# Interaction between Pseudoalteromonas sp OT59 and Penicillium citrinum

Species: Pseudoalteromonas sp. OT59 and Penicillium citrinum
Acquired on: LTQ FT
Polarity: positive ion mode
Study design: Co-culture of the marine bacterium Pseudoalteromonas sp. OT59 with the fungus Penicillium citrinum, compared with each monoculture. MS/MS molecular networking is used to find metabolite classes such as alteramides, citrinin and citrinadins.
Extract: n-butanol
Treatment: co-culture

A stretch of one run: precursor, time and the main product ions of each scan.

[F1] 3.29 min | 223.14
over 50% | 179.1636 195.0603
10 to 50% | 135.1510 151.1185 167.0852 177.1509 205.1968 212.9717
up to 10% | 97.0823 125.0584 131.0278 137.0679 153.1585 157.0253 161.0237 163.0709 166.0020 168.1775 180.1557 181.1755 185.1264 186.9951 191.1514 193.1625 197.0654 203.1595 206.9965 208.1144

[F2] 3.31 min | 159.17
over 50% | 84.9553
10 to 50% | 98.9032 112.8897 130.0574 131.0663 132.0719 141.0153
up to 10% | 56.9858 77.8764 87.0342 90.9913 102.9641 104.0069 115.1124 116.9833 128.1224 129.0820 142.1100 143.9374 150.1620

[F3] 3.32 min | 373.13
over 50% | 315.2447 354.3411 355.3059
10 to 50% | 251.2186 280.3434 297.2871 298.0803 305.3015 309.2032 310.0894 311.3074 313.2764 314.3881 316.2401 325.0450 326.2663 327.1296 328.2149 329.2342 335.1939 337.3256 343.1846 345.1987 346.9702 350.3485 356.2801 363.2043 364.0587

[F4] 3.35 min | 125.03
over 50% | 97.0248 107.0102 115.9570
10 to 50% | 56.9446 70.0915 81.0356 87.9756 95.0703 96.1048 99.0571 104.0463 110.1138 111.1253
up to 10% | 62.0243 66.9951 68.9452 79.0644 86.9046 100.9751 104.9877 105.9744 108.0875 119.1113

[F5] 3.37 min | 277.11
over 50% | 241.0309
10 to 50% | 219.0307 231.1322 233.1782 249.2598 255.1027 259.0507
up to 10% | 161.0480 193.1857 205.0158 207.1648 209.1780 213.1664 217.2235 220.2429 221.1688 223.2104 229.0504 235.2050 237.0653 239.0208 245.0916 247.1039 251.2326 260.1517 261.2572 268.2299 273.0941

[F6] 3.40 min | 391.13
over 50% | 360.4392 368.2234 376.8222
10 to 50% | 309.1785 331.1578 333.0256 335.1222 336.3662 344.1362 345.1452 347.2656 353.0338 354.3060 355.1407 359.3087 368.8958 371.7683 372.4115 373.2247 381.7383
up to 10% | 293.3472 295.3591 317.1990 323.1293 333.9550 338.9218 346.1494 361.4100

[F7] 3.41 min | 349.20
over 50% | 303.1616 331.2538
10 to 50% | 141.0482 227.2184 231.2735 235.2149 269.2448 273.1691 275.2577 287.1720 288.2845 289.2302 291.0648 292.0234 293.1292 305.3329 307.3306 311.1210 313.2717 317.3949 319.2639 321.3193 322.9243 325.2873 334.7046 339.4221 340.3162 345.2166

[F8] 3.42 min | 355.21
over 50% | 267.0770 309.1888 311.2018
10 to 50% | 285.0938 298.1124 319.0699 327.1410 336.3636 337.2319
up to 10% | 185.1425 227.2243 245.1357 255.2677 269.1728 274.0584 275.2289 276.0417 281.1202 295.1440 297.0596 299.2048 317.1179 323.3119 329.0244 332.8817 339.2620 341.0874 346.3919

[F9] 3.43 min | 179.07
over 50% | 84.9387 132.9400 142.8764 151.0724 161.0643 169.8113
10 to 50% | 91.0437 118.9767 123.0230 131.1047 135.0357 147.1816 148.1457 149.1660 162.0407 164.0898 165.1421 171.9795
up to 10% | 56.9534 96.9863 101.8883 134.0858 136.1176 138.9462 141.1186 156.8912 162.9899 170.9325

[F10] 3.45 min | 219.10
over 50% | 156.9761 158.9937 173.1618 190.9368 201.0820
10 to 50% | 161.1467 163.1347 171.0733 174.9184 176.1173 177.1635 181.1222 183.0757 188.9262 203.2471 204.2432 210.0319
up to 10% | 86.0896 131.0420 132.1488 135.0500 137.0763 149.1846 178.9858 187.0108 188.0929 205.2604 210.8217

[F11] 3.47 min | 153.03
over 50% | 134.9485
10 to 50% | 109.0293 115.0003 125.0788 133.0425 136.0933
up to 10% | 55.9789 56.9104 70.0389 71.0099 76.9323 78.8961 80.9729 83.8693 93.0092 95.1021 97.0645 98.9665 107.0361 110.0866 110.9874 117.0284 120.9465 122.9523 127.0178 128.1308 130.9619 132.1094

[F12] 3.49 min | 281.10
over 50% | 237.2173 265.0891
10 to 50% | 222.2249 224.1878 225.1862 232.9431 235.2424 236.2569 238.2058 243.0814 245.0067 250.2937 251.1786 252.2333 253.1299 262.2788 263.1949 276.2524 278.2514
up to 10% | 207.1562 208.1996 218.8899 221.0943 239.2611 261.1865 267.0733 271.1673 277.2229

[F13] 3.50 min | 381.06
over 50% | 344.2343 362.2804 363.2642
10 to 50% | 269.1797 318.9584 323.1620 335.2202 336.2813 337.2572 343.1127 345.1636 348.4317 349.2760 352.2708
up to 10% | 241.1805 259.0804 267.1460 290.3130 301.2412 306.2029 307.1741 316.3781 320.1670 321.1916 322.1509 333.1002 353.2041 364.2232

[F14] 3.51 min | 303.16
over 50% | 285.2403
10 to 50% | 175.1438 205.2458 207.2589 213.1817 219.2248 221.2629 229.2781 233.0934 235.1156 241.2665 243.2837 245.2114 247.2125 257.1367 259.2003 261.3279 265.1107 266.3155 267.2431 271.2433 273.3370 275.2655 283.2908 286.2172 287.2751 294.2038 299.3106

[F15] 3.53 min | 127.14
over 50% | 82.9061 98.9364 108.8952 117.9259
10 to 50% | 96.0656 104.9227
up to 10% | 68.9838 71.0355 78.9963 81.0070 84.0430 85.0843 87.0591 96.9177 97.9426 101.0390 111.8443 114.9824

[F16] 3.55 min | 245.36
over 50% | 86.0992 227.0809
10 to 50% | 132.0804 182.9592 189.1372 197.0995 199.1391 207.0614 209.0021 211.9987 215.0331 217.2587 227.9942 229.0901 230.0712 236.1133 236.8578
up to 10% | 119.9668 163.1731 171.0956 175.1457 181.1613 200.0965 201.0680 202.1519 213.2350 222.9073 225.0229

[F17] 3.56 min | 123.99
over 50% | 95.9417 105.9576
10 to 50% | 79.1013 81.0076 82.9325 107.0527 113.1233
up to 10% | 55.0412 80.0215 81.9933 94.1006 99.0827 109.0350

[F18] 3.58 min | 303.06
over 50% | 247.2556 275.0846 285.2372
10 to 50% | 205.2628 207.1280 213.0224 219.1143 221.1900 227.2185 233.1813 241.1118 243.0814 245.1154 256.3200 257.1981 259.2739 261.2755 265.0760 266.3020 267.1439 271.2050 273.2083 274.0764 283.2244 286.1927 287.2947 294.1297 299.3538

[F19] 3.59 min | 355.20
over 50% | 309.1315 311.1467
10 to 50% | 267.1268 298.1145 319.1583 327.1570 336.6859 337.3662 346.0055
up to 10% | 184.9969 199.1616 227.1805 243.0611 245.1232 264.2655 274.2649 276.2093 281.0893 285.0466 287.9957 289.1642 294.7484 297.0594 299.1035 317.2357 323.1023 329.1792 345.1405

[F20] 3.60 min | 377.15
over 50% | 358.3659 359.2963
10 to 50% | 194.2120 243.1341 263.3281 265.9569 267.2491 290.3413 291.3458 292.2713 294.3132 309.2505 317.1263 331.2591 332.3311 333.2028 334.0713 337.6512 340.1769 341.0983 346.3744 347.3769 348.3222 349.2032 362.3174 367.3003 370.4315 373.3838

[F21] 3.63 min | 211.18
over 50% | 165.0205 183.1807
10 to 50% | 70.1013 86.0371 167.1019 169.2199 175.1239 181.0890 193.1706 194.2022
up to 10% | 80.9317 84.9890 98.0543 98.9405 127.1455 136.9094 138.0970 140.0422 141.0972 151.0640 153.1048 166.0517 173.0735 179.0329 185.1443 195.9316 199.1313 202.0425

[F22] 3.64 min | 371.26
over 50% | 279.2966 325.1719 335.0709 353.3394
10 to 50% | 254.9814 267.2709 291.2870 297.2485 299.3123 309.2554 311.2487 312.3768 313.0897 314.1283 315.1560 323.1792 324.3067 326.3383 327.2165 329.2505 332.7371 340.8923 341.7424 342.7269 344.8363 348.6921 351.0932 361.4208

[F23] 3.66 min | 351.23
over 50% | 223.0802
10 to 50% | 210.0343 224.1627 237.0430 238.0265 240.9404 242.0128 269.0502 271.1736 287.2614 289.1371 293.0618 305.1230 307.1874 315.1688 323.1606 332.4067 333.2375
up to 10% | 225.1603 252.0641 254.8600 256.0428 258.9891 283.0090 303.1509 306.2934 321.1466 347.2932

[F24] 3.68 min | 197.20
over 50% | 161.1207 169.0987
10 to 50% | 150.9829 152.9732 155.1002 178.9998
up to 10% | 80.9540 84.9876 97.0929 98.9942 127.0142 128.9670 138.0883 140.9132 154.1171 159.0212 163.9091 164.9452 167.1059 171.1036 174.0733 175.1648 176.0196 181.9431 182.8716 183.8768 187.8871 193.0973

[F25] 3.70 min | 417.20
over 50% | 295.2942
10 to 50% | 161.0551 312.9871 321.3085 323.3152 329.2109 358.3148 359.2058 370.3210 371.2164 373.3604 380.4017 381.2458 394.4353 398.3202 399.2287
up to 10% | 301.2348 311.2424 334.1968 335.4062 378.4646 379.1465 384.2380 388.2096 389.2944 401.3702 402.3368 402.9601

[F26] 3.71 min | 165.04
over 50% | 129.0132 147.0626
10 to 50% | 102.9034 119.0943 123.1081 137.0942
up to 10% | 56.9762 87.0930 94.9257 96.0896 100.9355 106.0554 110.9554 122.1386 127.1222 130.0516 131.0291 142.8262 145.8098 148.0675 163.0747

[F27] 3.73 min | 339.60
over 50% | 295.2029 303.0555 321.2486
10 to 50% | 226.2488 241.2363 269.2994 279.1684 281.0831 293.2204 301.1081 307.1912 311.3505
up to 10% | 142.9322 171.1993 242.9174 259.3115 267.2096 277.0850 280.2074 283.2827 296.1495 297.0187 310.7482 317.8580 320.2959 324.8536 330.8495 333.0322

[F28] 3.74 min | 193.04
over 50% | 165.0050 174.9064
10 to 50% | 123.0229 124.0473 137.0508 138.0274 147.1595 149.1512 150.1578 155.0972 157.1019 162.9600 183.8954
up to 10% | 84.9888 118.9247 124.9896 133.1515 145.1541 153.0012 156.1364 163.8181 166.0701 167.0950 168.0445 172.8649 178.0578 180.1290 182.9946

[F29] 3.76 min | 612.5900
over 50% | 449.4084 562.4910 580.4934
10 to 50% | 431.3874 432.3997 450.5477 563.5150 581.5230
up to 10% | 442.2928 447.3597 565.4493 576.4556 593.5239 594.4354

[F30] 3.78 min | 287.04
over 50% | 269.2253
10 to 50% | 227.0358 228.9340 241.1042 242.2955 243.1676 244.8172 249.0827 250.1313 251.0781 258.2536 259.1679 261.0483 268.3352 270.2635 278.0750
up to 10% | 203.2456 213.1031 215.1028 217.1437 225.0571 226.1141 230.1259 231.2157 240.1753 257.1867 266.3216 267.1538
